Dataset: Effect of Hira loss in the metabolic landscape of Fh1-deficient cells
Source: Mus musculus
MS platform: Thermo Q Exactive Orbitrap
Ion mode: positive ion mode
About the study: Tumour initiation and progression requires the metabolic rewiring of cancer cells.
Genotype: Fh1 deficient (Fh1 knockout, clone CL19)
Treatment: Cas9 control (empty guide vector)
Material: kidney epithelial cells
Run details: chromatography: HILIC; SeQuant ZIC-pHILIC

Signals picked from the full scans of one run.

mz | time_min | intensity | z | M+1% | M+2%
486.281 | 12.41 | 2.2e5 | - | - | -
538.162 | 12.41 | 2.1e5 | - | - | -
300.201 | 12.41 | 2.0e5 | - | - | -
202.180 | 12.41 | 2.0e5 | - | - | -
196.080 | 12.43 | 3.8e5 | - | - | -
286.201 | 12.43 | 3.3e5 | - | - | -
125.071 | 12.45 | 2.0e6 | - | - | -
74.097 | 12.45 | 1.9e6 | - | - | -
146.980 | 12.45 | 1.6e6 | - | - | -
113.071 | 12.45 | 9.2e5 | - | - | -
171.149 | 12.45 | 7.0e5 | - | - | -
129.066 | 12.45 | 6.4e5 | - | - | -
97.040 | 12.45 | 3.3e5 | - | - | -
99.055 | 12.45 | 3.1e5 | - | - | -
117.066 | 12.45 | 3.1e5 | - | - | -
86.071 | 12.45 | 3.1e5 | - | - | -
102.091 | 12.45 | 2.9e5 | - | - | -
160.076 | 12.45 | 2.7e5 | - | - | -
212.063 | 12.45 | 2.6e5 | - | - | -
177.051 | 12.47 | 1.7e6 | - | - | -
164.128 | 12.47 | 1.4e6 | 1 | 11 | -
134.045 | 12.47 | 9.1e5 | - | - | -
175.144 | 12.47 | 6.5e5 | - | - | -
158.081 | 12.47 | 5.2e5 | - | - | -
186.016 | 12.47 | 3.2e5 | - | - | -
212.072 | 12.47 | 3.2e5 | - | - | -
218.102 | 12.47 | 2.9e5 | - | - | -
159.040 | 12.47 | 2.6e5 | - | - | -
235.154 | 12.47 | 2.5e5 | - | - | -
156.102 | 12.47 | 2.4e5 | - | - | -
137.115 | 12.47 | 2.1e5 | - | - | -
331.201 | 12.47 | 2.1e5 | - | - | -
358.876 | 12.49 | 2.8e5 | - | - | -
438.841 | 12.51 | 3.2e5 | - | - | -
258.153 | 12.51 | 2.1e5 | - | - | -
364.065 | 12.51 | 2.1e5 | - | - | -
84.044 | 12.53 | 2.4e5 | - | - | -
142.948 | 12.55 | 2.2e5 | - | - | -
290.145 | 12.56 | 2.4e6 | 1 | 11 | -
102.055 | 12.56 | 2.4e5 | - | - | -
427.095 | 12.58 | 8.3e5 | 1 | 17 | -
405.199 | 12.58 | 2.3e5 | - | - | -
88.076 | 12.60 | 1.8e6 | - | - | -
223.096 | 12.60 | 2.1e5 | - | - | -
176.037 | 12.60 | 2.0e5 | - | - | -
243.026 | 12.62 | 6.1e5 | - | - | -
98.983 | 12.62 | 5.7e5 | - | - | -
278.063 | 12.62 | 5.2e5 | - | - | -
283.018 | 12.62 | 3.6e5 | - | - | -
224.185 | 12.62 | 2.6e5 | - | - | -
375.114 | 12.64 | 2.1e6 | 1 | 14 | -
261.037 | 12.64 | 6.7e5 | - | - | -
225.015 | 12.64 | 3.9e5 | - | - | -
212.112 | 12.66 | 7.5e5 | 1 | 23 | -
127.039 | 12.66 | 3.1e5 | - | - | -
212.128 | 12.66 | 2.8e5 | - | - | -
202.180 | 12.66 | 2.4e5 | - | - | -
212.060 | 12.68 | 3.4e5 | - | - | -
246.133 | 12.68 | 2.3e5 | - | - | -
442.146 | 12.70 | 6.9e5 | - | - | -
332.185 | 12.70 | 3.3e5 | - | - | -
394.189 | 12.70 | 2.6e5 | - | - | -
212.014 | 12.70 | 2.2e5 | - | - | -
88.076 | 12.72 | 1.7e6 | - | - | -
559.157 | 12.72 | 3.9e5 | - | - | -
212.121 | 12.72 | 2.5e5 | - | - | -
570.998 | 12.72 | 2.0e5 | - | - | -
335.090 | 12.74 | 2.5e5 | - | - | -
251.175 | 12.74 | 2.1e5 | - | - | -
744.081 | 12.78 | 3.0e5 | - | - | -
212.062 | 12.78 | 2.8e5 | - | - | -
212.069 | 12.78 | 2.7e5 | - | - | -
305.097 | 12.78 | 2.2e5 | - | - | -
247.226 | 12.78 | 2.1e5 | - | - | -
300.645 | 12.80 | 2.6e5 | - | - | -
372.545 | 12.80 | 2.3e5 | - | - | -
529.985 | 12.84 | 3.1e5 | - | - | -
719.089 | 12.84 | 2.9e5 | - | - | -
261.159 | 12.84 | 2.4e5 | - | - | -
155.081 | 12.84 | 2.1e5 | - | - | -
205.143 | 12.86 | 3.8e5 | - | - | -
258.153 | 12.86 | 2.6e5 | - | - | -
202.108 | 12.86 | 2.2e5 | - | - | -
307.083 | 12.88 | 5.7e5 | - | - | -
374.063 | 12.88 | 2.6e5 | - | - | -
336.893 | 12.88 | 2.4e5 | - | - | -
199.108 | 12.88 | 2.2e5 | - | - | -
126.074 | 12.88 | 2.0e5 | - | - | -
323.174 | 12.90 | 2.8e5 | - | - | -
613.158 | 12.91 | 7.3e5 | 1 | 22 | -
370.233 | 12.91 | 3.6e5 | - | - | -
639.123 | 12.91 | 3.5e5 | - | - | -
149.117 | 12.91 | 2.5e5 | - | - | -
525.029 | 12.91 | 2.3e5 | - | - | -
505.220 | 12.91 | 2.0e5 | - | - | -
375.223 | 12.93 | 4.4e5 | - | - | -
148.060 | 12.93 | 3.2e5 | - | - | -
188.115 | 12.95 | 1.3e6 | 2 | 21 | -
212.075 | 12.95 | 4.1e5 | - | - | -
404.025 | 12.95 | 2.1e5 | - | - | -
449.125 | 12.97 | 1.0e6 | 1 | 20 | -
137.115 | 12.97 | 2.3e5 | - | - | -
88.076 | 12.99 | 1.6e6 | - | - | -
250.051 | 12.99 | 3.9e5 | - | - | -
260.020 | 12.99 | 3.3e5 | - | - | -
221.138 | 12.99 | 2.5e5 | - | - | -
165.102 | 12.99 | 2.3e5 | - | - | -
130.050 | 13.01 | 1.6e6 | - | - | -
146.980 | 13.01 | 1.5e6 | - | - | -
289.139 | 13.01 | 2.7e5 | - | - | -
120.081 | 13.01 | 2.2e5 | - | - | -
444.031 | 13.03 | 5.5e5 | - | - | -
130.109 | 13.05 | 2.8e5 | - | - | -
88.076 | 13.07 | 1.8e6 | - | - | -
779.426 | 13.11 | 4.1e5 | - | - | -
130.159 | 13.11 | 2.5e5 | - | - | -
242.158 | 13.11 | 2.2e5 | - | - | -
118.065 | 13.11 | 2.1e5 | - | - | -
98.984 | 13.13 | 6.2e5 | - | - | -
214.646 | 13.13 | 5.8e5 | - | - | -
277.103 | 13.13 | 5.2e5 | - | - | -
151.096 | 13.13 | 4.7e5 | - | - | -
364.202 | 13.13 | 4.6e5 | 2 | 73 | -
149.071 | 13.13 | 4.5e5 | - | - | -
93.057 | 13.13 | 4.3e5 | - | - | -
195.122 | 13.13 | 3.6e5 | - | - | -
94.065 | 13.13 | 3.1e5 | - | - | -
190.957 | 13.13 | 3.1e5 | - | - | -
164.128 | 13.13 | 2.7e5 | - | - | -
224.185 | 13.13 | 2.5e5 | - | - | -
132.066 | 13.13 | 2.1e5 | - | - | -
348.158 | 13.15 | 4.6e5 | - | - | -
746.097 | 13.15 | 3.7e5 | - | - | -
79.021 | 13.17 | 2.3e6 | - | - | -
110.060 | 13.17 | 2.2e5 | - | - | -
230.140 | 13.17 | 2.2e5 | - | - | -
369.249 | 13.19 | 1.9e6 | 1 | 17 | -
332.999 | 13.19 | 6.7e5 | - | - | -
212.117 | 13.19 | 3.6e5 | - | - | -
137.115 | 13.19 | 2.9e5 | - | - | -
137.083 | 13.19 | 2.3e5 | - | - | -
88.076 | 13.21 | 2.0e6 | - | - | -
185.128 | 13.21 | 1.2e6 | - | - | -
245.076 | 13.21 | 5.9e5 | - | - | -
779.790 | 13.21 | 4.5e5 | - | - | -
348.070 | 13.21 | 2.8e5 | - | - | -
385.196 | 13.23 | 2.2e5 | - | - | -
578.273 | 13.23 | 2.1e5 | - | - | -
474.174 | 13.23 | 2.1e5 | - | - | -
249.072 | 13.24 | 5.9e5 | - | - | -
244.118 | 13.24 | 2.9e5 | - | - | -
779.333 | 13.24 | 2.1e5 | - | - | -
102.055 | 13.26 | 2.7e5 | - | - | -
212.013 | 13.26 | 2.1e5 | - | - | -
170.118 | 13.28 | 2.1e5 | - | - | -
714.641 | 13.30 | 8.2e5 | - | - | -
659.747 | 13.30 | 2.1e5 | - | - | -
179.128 | 13.32 | 1.6e6 | 2 | 20 | -
714.473 | 13.32 | 5.9e5 | - | - | -
88.076 | 13.34 | 2.4e6 | - | - | -
212.071 | 13.36 | 2.8e5 | - | - | -
396.167 | 13.36 | 2.0e5 | - | - | -
265.166 | 13.36 | 2.0e5 | - | - | -
98.984 | 13.38 | 5.0e5 | - | - | -
348.070 | 13.38 | 2.6e5 | - | - | -
617.694 | 13.38 | 2.1e5 | - | - | -
779.427 | 13.40 | 6.1e5 | - | - | -
166.086 | 13.40 | 2.8e5 | - | - | -
779.882 | 13.42 | 2.0e5 | - | - | -
100.112 | 13.44 | 4.7e5 | - | - | -
857.166 | 13.46 | 2.6e5 | - | - | -
779.699 | 13.48 | 4.6e5 | - | - | -
136.062 | 13.52 | 7.6e5 | - | - | -
98.983 | 13.52 | 6.2e5 | - | - | -
779.609 | 13.52 | 4.1e5 | - | - | -
659.669 | 13.52 | 3.3e5 | - | - | -
74.097 | 13.54 | 1.7e6 | - | - | -
246.133 | 13.54 | 2.7e5 | - | - | -
251.175 | 13.54 | 2.6e5 | - | - | -
659.823 | 13.54 | 2.5e5 | - | - | -
336.146 | 13.54 | 2.1e5 | - | - | -
255.097 | 13.56 | 1.6e6 | 1 | 12 | -
241.154 | 13.56 | 1.1e6 | - | - | -
779.516 | 13.56 | 4.8e5 | - | - | -
484.975 | 13.56 | 2.3e5 | - | - | -
180.086 | 13.56 | 2.3e5 | - | - | -
211.108 | 13.56 | 2.1e5 | - | - | -
243.157 | 13.58 | 1.1e6 | 2 | 35 | -
714.808 | 13.58 | 8.7e5 | - | - | -
714.725 | 13.58 | 7.4e5 | - | - | -
444.031 | 13.58 | 2.3e5 | - | - | -
306.075 | 13.58 | 2.2e5 | - | - | -
714.557 | 13.62 | 7.0e5 | 3 | 100 | -
212.111 | 13.62 | 5.6e5 | - | - | -
155.081 | 13.62 | 2.1e5 | - | - | -
659.745 | 13.62 | 2.1e5 | - | - | -
212.081 | 13.63 | 9.6e5 | - | - | -
98.983 | 13.63 | 6.7e5 | - | - | -
212.075 | 13.63 | 4.0e5 | - | - | -
502.001 | 13.65 | 4.4e5 | - | - | -
